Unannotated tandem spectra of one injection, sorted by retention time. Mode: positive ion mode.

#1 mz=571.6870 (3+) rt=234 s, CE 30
mass/charge:
151.096, 155.070, 157.086, 169.135, 175.097, 177.112, 178.116, 181.087, 195.123, 199.098, 199.126, 201.113, 221.138, 239.149, 265.165, 283.176, 287.149, 327.202, 331.176, 371.227, 375.202, 415.252, 459.282, 473.277, 503.304, 551.302
Relative:
7, 20, 13, 5, 17, 100, 8, 6, 19, 7, 5, 4, 18, 18, 5, 22, 9, 14, 5, 10, 7, 9, 8, 11, 6, 4

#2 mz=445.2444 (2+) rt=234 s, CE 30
mass/charge:
120.081, 127.086, 133.086, 136.076, 137.079, 155.081, 217.134, 229.155, 230.158, 235.144, 236.148, 245.129, 246.132, 252.133, 254.150, 263.139, 286.176, 302.149, 337.224, 371.207, 383.229, 384.233, 399.203, 530.292, 661.332
Relative:
4, 6, 9, 100, 6, 21, 27, 83, 7, 55, 6, 29, 5, 5, 6, 12, 25, 5, 6, 6, 41, 6, 27, 5, 4

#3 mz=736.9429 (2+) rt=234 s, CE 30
mass/charge:
151.097, 153.055, 155.070, 157.086, 173.081, 175.097, 177.112, 178.116, 181.086, 195.123, 199.096, 201.113, 219.123, 221.138, 225.112, 239.148, 243.123, 245.130, 246.133, 283.174, 287.149, 327.203, 331.176, 371.226, 375.202, 415.254, 419.227, 459.282, 463.253
Relative:
13, 6, 36, 10, 6, 23, 100, 7, 7, 20, 19, 9, 7, 13, 4, 19, 11, 6, 7, 21, 11, 15, 12, 8, 8, 5, 7, 5, 5

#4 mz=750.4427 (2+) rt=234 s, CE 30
mass/charge:
151.097, 153.055, 155.070, 157.087, 173.080, 175.096, 177.112, 178.115, 181.087, 195.123, 199.096, 221.138, 225.114, 226.941, 239.150, 243.123, 283.175, 287.149, 327.204, 331.175, 371.230, 375.202, 419.227, 463.252, 708.258
Relative:
15, 13, 39, 10, 5, 19, 100, 5, 8, 16, 13, 9, 6, 9, 15, 11, 13, 12, 5, 7, 5, 9, 5, 7, 4

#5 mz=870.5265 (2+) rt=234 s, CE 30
mass/charge:
151.097, 155.070, 157.086, 175.097, 177.112, 178.116, 181.085, 195.123, 199.096, 219.122, 221.138, 225.112, 239.149, 243.123, 265.164, 283.175, 287.149, 327.201, 331.176, 371.227, 375.204, 415.254, 419.226, 459.284, 463.253, 503.305
Relative:
4, 21, 9, 21, 100, 4, 7, 11, 7, 5, 18, 5, 13, 7, 6, 14, 8, 14, 6, 13, 6, 8, 6, 7, 4, 5

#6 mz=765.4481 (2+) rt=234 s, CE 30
mass/charge:
151.096, 153.055, 155.070, 157.086, 175.096, 177.112, 178.115, 181.087, 195.123, 199.096, 201.112, 219.124, 221.138, 225.113, 226.926, 239.149, 243.123, 265.164, 269.139, 283.176, 287.149, 327.201, 331.177, 371.228, 375.199, 415.253, 419.224, 459.278, 503.306, 767.402
Relative:
11, 5, 25, 14, 22, 100, 6, 8, 21, 12, 7, 6, 16, 5, 8, 24, 11, 4, 4, 25, 12, 17, 7, 11, 7, 10, 5, 7, 7, 7

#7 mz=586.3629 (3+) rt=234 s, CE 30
mass/charge:
151.097, 155.071, 157.086, 167.334, 175.097, 177.112, 178.116, 181.086, 195.123, 199.096, 201.111, 219.123, 221.138, 239.149, 243.124, 265.164, 283.174, 287.151, 327.201, 335.687, 371.226, 375.204, 415.254, 419.227, 459.283, 503.306, 547.330, 837.541, 1572.781
Relative:
6, 11, 9, 4, 13, 100, 9, 6, 21, 8, 6, 5, 17, 23, 5, 4, 25, 6, 17, 4, 11, 5, 9, 6, 10, 6, 5, 4, 4

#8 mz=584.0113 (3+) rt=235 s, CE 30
mass/charge:
151.097, 155.070, 157.086, 175.096, 177.112, 178.115, 181.086, 183.631, 195.123, 199.097, 205.194, 221.139, 226.925, 239.149, 243.124, 262.917, 266.916, 283.176, 287.148, 292.769, 296.422, 327.198, 331.172, 371.229, 387.837, 1354.224, 1575.515
Relative:
8, 22, 9, 24, 100, 6, 8, 5, 15, 8, 5, 15, 6, 14, 9, 5, 5, 11, 6, 5, 5, 9, 7, 5, 5, 6, 6

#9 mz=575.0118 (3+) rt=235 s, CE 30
mass/charge:
151.097, 155.071, 157.087, 175.097, 177.112, 178.117, 181.086, 195.122, 199.096, 221.139, 226.940, 239.149, 243.123, 246.549, 265.164, 283.176, 302.151, 327.203, 331.176, 375.199, 378.184, 415.257, 422.395, 459.285, 846.220, 1024.745, 1493.184
Relative:
9, 34, 8, 22, 100, 8, 7, 17, 9, 13, 7, 18, 11, 6, 7, 24, 7, 18, 7, 6, 6, 6, 6, 8, 6, 6, 7

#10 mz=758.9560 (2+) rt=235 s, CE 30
mass/charge:
151.097, 153.055, 155.070, 157.087, 173.081, 175.097, 177.112, 178.116, 181.086, 195.123, 199.096, 217.134, 219.123, 221.139, 227.103, 229.155, 239.149, 243.123, 245.130, 265.164, 268.167, 283.176, 287.148, 327.200, 331.172, 344.182, 345.188, 371.229, 375.203, 415.252, 491.249, 507.274, 588.304, 1477.834
Relative:
11, 7, 29, 15, 4, 23, 100, 5, 6, 16, 17, 11, 5, 16, 12, 5, 26, 11, 7, 4, 5, 22, 9, 16, 6, 44, 9, 9, 6, 5, 5, 4, 5, 5

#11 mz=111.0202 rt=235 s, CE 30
mass/charge:
42.034, 69.994, 77.999, 78.999, 79.997, 83.997, 88.004, 89.002, 91.009, 97.010, 100.014, 111.020
Relative:
18, 5, 4, 64, 5, 8, 100, 12, 5, 8, 8, 50

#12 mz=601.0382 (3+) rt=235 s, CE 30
mass/charge:
151.097, 153.055, 155.070, 157.086, 175.096, 177.112, 178.115, 181.086, 195.122, 199.097, 219.122, 221.139, 226.935, 239.148, 243.123, 265.166, 283.175, 287.149, 309.190, 327.201, 371.230, 415.254, 459.278, 463.255, 503.307, 965.562
Relative:
5, 4, 17, 12, 17, 100, 6, 8, 12, 12, 7, 16, 5, 19, 5, 7, 15, 5, 5, 17, 13, 10, 9, 4, 6, 4

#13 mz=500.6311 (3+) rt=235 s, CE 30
mass/charge:
151.097, 153.055, 155.071, 155.099, 157.086, 166.090, 175.097, 176.099, 177.112, 181.086, 184.047, 185.297, 188.104, 195.122, 199.097, 219.123, 221.139, 226.938, 239.150, 243.124, 283.178, 287.150, 287.991, 305.161, 371.226, 395.457, 853.477, 1107.287
Relative:
16, 14, 35, 9, 9, 8, 19, 6, 100, 11, 5, 5, 6, 25, 15, 8, 13, 12, 23, 12, 8, 11, 6, 6, 6, 5, 6, 6

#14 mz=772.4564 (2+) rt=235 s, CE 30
mass/charge:
151.097, 153.054, 155.070, 157.086, 163.077, 175.097, 177.112, 178.116, 181.087, 195.123, 199.097, 221.139, 239.149, 243.122, 283.176, 287.147, 327.200, 375.200, 419.225, 463.255, 948.597
Relative:
7, 10, 31, 11, 5, 22, 100, 6, 9, 20, 15, 8, 15, 13, 11, 9, 7, 8, 6, 7, 5

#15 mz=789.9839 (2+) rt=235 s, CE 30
mass/charge:
151.097, 153.054, 155.070, 157.086, 175.096, 177.112, 178.116, 181.086, 195.123, 199.097, 219.123, 221.139, 225.111, 226.924, 229.156, 239.149, 243.122, 261.133, 265.164, 283.176, 287.150, 309.190, 327.202, 331.176, 371.228, 375.203, 383.228, 415.251, 419.227, 459.282
Relative:
8, 7, 24, 10, 19, 100, 6, 9, 13, 11, 7, 14, 5, 4, 5, 21, 14, 6, 5, 24, 7, 4, 18, 8, 12, 5, 10, 6, 6, 5

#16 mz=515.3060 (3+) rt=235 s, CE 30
mass/charge:
151.097, 153.055, 155.070, 157.086, 166.091, 175.097, 177.112, 178.116, 178.431, 195.123, 199.095, 219.123, 221.138, 226.925, 239.149, 256.570, 269.138, 283.176, 327.200, 375.199, 481.261, 513.360
Relative:
14, 7, 27, 15, 5, 13, 100, 5, 5, 16, 13, 7, 12, 15, 18, 5, 6, 10, 6, 5, 6, 5

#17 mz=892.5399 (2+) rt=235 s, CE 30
mass/charge:
153.054, 155.070, 157.086, 175.096, 177.112, 178.116, 181.086, 195.122, 199.097, 201.113, 219.122, 221.139, 229.155, 230.157, 231.161, 239.148, 243.122, 245.130, 283.176, 286.178, 287.148, 327.201, 331.175, 371.228, 375.200, 383.229, 384.233, 385.234, 386.241, 415.250, 419.225, 459.280, 463.253, 507.280, 551.303, 630.359
Relative:
4, 18, 10, 21, 100, 5, 7, 7, 8, 4, 6, 16, 17, 8, 5, 12, 5, 4, 12, 5, 6, 14, 6, 11, 7, 21, 24, 19, 7, 7, 5, 6, 6, 5, 5, 6

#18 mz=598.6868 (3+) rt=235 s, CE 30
mass/charge:
151.097, 155.071, 155.099, 157.086, 175.097, 177.112, 177.132, 178.117, 195.123, 199.097, 199.126, 221.139, 239.149, 243.122, 283.177, 287.147, 327.204, 371.227, 463.257
Relative:
6, 14, 8, 6, 11, 100, 5, 4, 9, 4, 5, 17, 13, 6, 6, 5, 5, 5, 4

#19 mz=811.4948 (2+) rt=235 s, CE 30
mass/charge:
151.075, 151.097, 155.070, 157.086, 175.096, 177.112, 178.116, 181.086, 195.123, 199.096, 201.112, 219.122, 221.139, 225.113, 226.938, 239.149, 243.122, 265.164, 269.138, 283.176, 287.149, 327.202, 331.175, 371.229, 375.201, 415.253, 419.229, 459.279, 463.256, 507.282
Relative:
4, 7, 26, 8, 22, 100, 6, 5, 14, 11, 4, 5, 18, 4, 4, 19, 10, 4, 5, 18, 7, 18, 8, 12, 7, 9, 5, 5, 4, 4

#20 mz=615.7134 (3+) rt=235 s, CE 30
mass/charge:
151.096, 153.054, 155.070, 157.086, 163.076, 175.097, 177.112, 178.116, 195.122, 199.096, 219.123, 221.138, 226.928, 239.150, 243.122, 265.166, 283.175, 287.149, 327.201, 331.175, 371.231, 375.200, 415.253, 419.227, 459.283, 503.304, 547.332
Relative:
5, 5, 17, 8, 4, 15, 100, 6, 16, 6, 8, 20, 9, 18, 8, 6, 17, 7, 20, 4, 16, 5, 9, 8, 8, 9, 6

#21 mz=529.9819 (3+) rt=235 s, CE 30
mass/charge:
155.070, 155.083, 175.096, 177.112, 195.122, 229.155, 239.149, 274.155, 283.175, 302.151
Relative:
6, 20, 6, 30, 8, 100, 5, 5, 4, 5

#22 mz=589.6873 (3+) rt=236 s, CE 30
mass/charge:
151.097, 153.055, 155.070, 157.086, 175.097, 177.112, 178.116, 181.085, 195.123, 199.096, 215.138, 221.138, 226.927, 229.155, 231.169, 239.149, 243.124, 283.175, 287.149, 311.010, 327.203, 371.227, 375.203, 419.227, 463.257, 1445.669
Relative:
9, 7, 32, 14, 24, 100, 13, 7, 17, 11, 6, 11, 9, 7, 4, 24, 10, 16, 9, 4, 11, 13, 9, 5, 4, 5

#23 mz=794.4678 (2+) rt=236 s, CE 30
mass/charge:
151.097, 153.055, 155.070, 157.086, 173.081, 175.097, 177.112, 181.085, 195.123, 199.097, 201.112, 221.139, 239.149, 243.123, 261.133, 269.138, 283.176, 287.149, 331.176, 375.201, 1152.458
Relative:
12, 8, 44, 11, 5, 26, 100, 6, 10, 19, 5, 9, 18, 14, 4, 5, 10, 11, 6, 7, 4

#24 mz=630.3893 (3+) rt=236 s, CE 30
mass/charge:
155.070, 157.086, 175.096, 177.112, 178.116, 181.087, 195.123, 199.097, 201.113, 221.138, 226.938, 229.154, 239.149, 243.122, 283.175, 287.149, 327.202, 349.184, 371.227, 393.213, 415.253, 419.231, 459.282, 481.264, 503.303, 525.286, 547.331, 1023.550
Relative:
15, 10, 16, 100, 8, 4, 12, 8, 4, 16, 6, 5, 13, 8, 16, 7, 15, 4, 9, 4, 4, 4, 11, 5, 5, 4, 5, 5

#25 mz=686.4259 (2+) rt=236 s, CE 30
mass/charge:
147.101, 151.096, 153.055, 155.071, 156.074, 157.086, 166.091, 175.096, 177.112, 181.086, 195.123, 197.129, 199.096, 217.106, 221.139, 223.151, 225.111, 226.931, 239.149, 243.123, 261.135, 283.175, 287.150, 327.201, 331.175, 371.228, 375.201, 415.252, 419.229
Relative:
4, 14, 11, 33, 5, 12, 5, 22, 100, 6, 23, 5, 20, 5, 14, 4, 5, 5, 28, 15, 5, 24, 13, 13, 12, 12, 9, 5, 7

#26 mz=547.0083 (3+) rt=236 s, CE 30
mass/charge:
151.097, 155.070, 155.099, 157.086, 175.097, 177.112, 178.116, 181.087, 195.123, 199.096, 201.112, 219.123, 221.138, 226.929, 229.153, 239.150, 243.124, 263.139, 265.163, 283.177, 287.148, 327.202, 331.172, 371.227, 375.202, 415.255, 459.282, 503.307
Relative:
10, 20, 4, 8, 18, 100, 6, 5, 17, 7, 4, 6, 16, 5, 14, 17, 7, 8, 7, 17, 5, 9, 4, 10, 4, 7, 9, 4

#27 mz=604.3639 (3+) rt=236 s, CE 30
mass/charge:
151.097, 153.055, 155.070, 157.086, 175.096, 177.112, 178.116, 195.123, 199.096, 221.139, 229.155, 239.149, 243.122, 245.130, 263.139, 283.176, 287.150, 325.153, 327.202, 331.175, 415.252, 525.291, 644.822
Relative:
4, 6, 21, 10, 19, 100, 6, 11, 9, 14, 9, 14, 6, 6, 5, 12, 6, 5, 11, 7, 8, 5, 4

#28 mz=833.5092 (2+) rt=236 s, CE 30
mass/charge:
151.097, 153.055, 155.070, 157.086, 175.097, 177.112, 178.116, 181.086, 195.123, 199.096, 201.113, 221.139, 226.931, 239.149, 243.123, 265.164, 283.175, 287.150, 327.202, 331.175, 371.228, 375.200, 415.253, 419.229, 459.275, 463.254, 473.277
Relative:
7, 7, 21, 13, 23, 100, 5, 6, 11, 11, 5, 15, 6, 18, 7, 7, 16, 8, 19, 8, 9, 6, 6, 6, 6, 5, 11

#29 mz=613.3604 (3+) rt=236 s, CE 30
mass/charge:
151.097, 155.070, 155.101, 157.086, 171.149, 172.153, 175.097, 177.112, 178.117, 181.085, 195.122, 199.096, 199.145, 200.148, 221.138, 227.102, 239.150, 243.125, 283.176, 287.149, 327.206, 342.182, 344.181, 345.187, 351.417, 371.226, 375.198, 455.259, 472.291, 555.329, 556.331, 583.324, 584.329, 683.392, 927.501, 1335.489
Relative:
11, 23, 6, 12, 18, 5, 21, 100, 6, 5, 13, 7, 28, 10, 15, 15, 16, 6, 9, 7, 5, 7, 17, 7, 5, 5, 6, 7, 6, 8, 5, 19, 14, 6, 8, 5

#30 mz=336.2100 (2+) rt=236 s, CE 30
mass/charge:
72.081, 86.096, 120.081, 121.084, 126.055, 132.102, 134.604, 167.118, 171.149, 183.131, 195.113, 197.129, 199.144, 217.133, 245.129, 279.171, 294.181, 296.197, 314.187, 342.182, 343.183, 365.254, 376.223, 393.251, 473.274
Relative:
38, 83, 100, 7, 9, 41, 7, 5, 21, 7, 18, 4, 14, 9, 10, 6, 8, 8, 7, 26, 5, 4, 5, 8, 6

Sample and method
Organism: Lacticaseibacillus casei
Acquired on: Thermo Orbitrap Exploris 120
Sample: treatment: hydrogen peroxide oxidative stress; medium: MRS; material: bacterial cells; time: 2 hours; method: positive ion mode, reversed phase; dose: 1.5 mM; genotype: evolved strain
Dataset: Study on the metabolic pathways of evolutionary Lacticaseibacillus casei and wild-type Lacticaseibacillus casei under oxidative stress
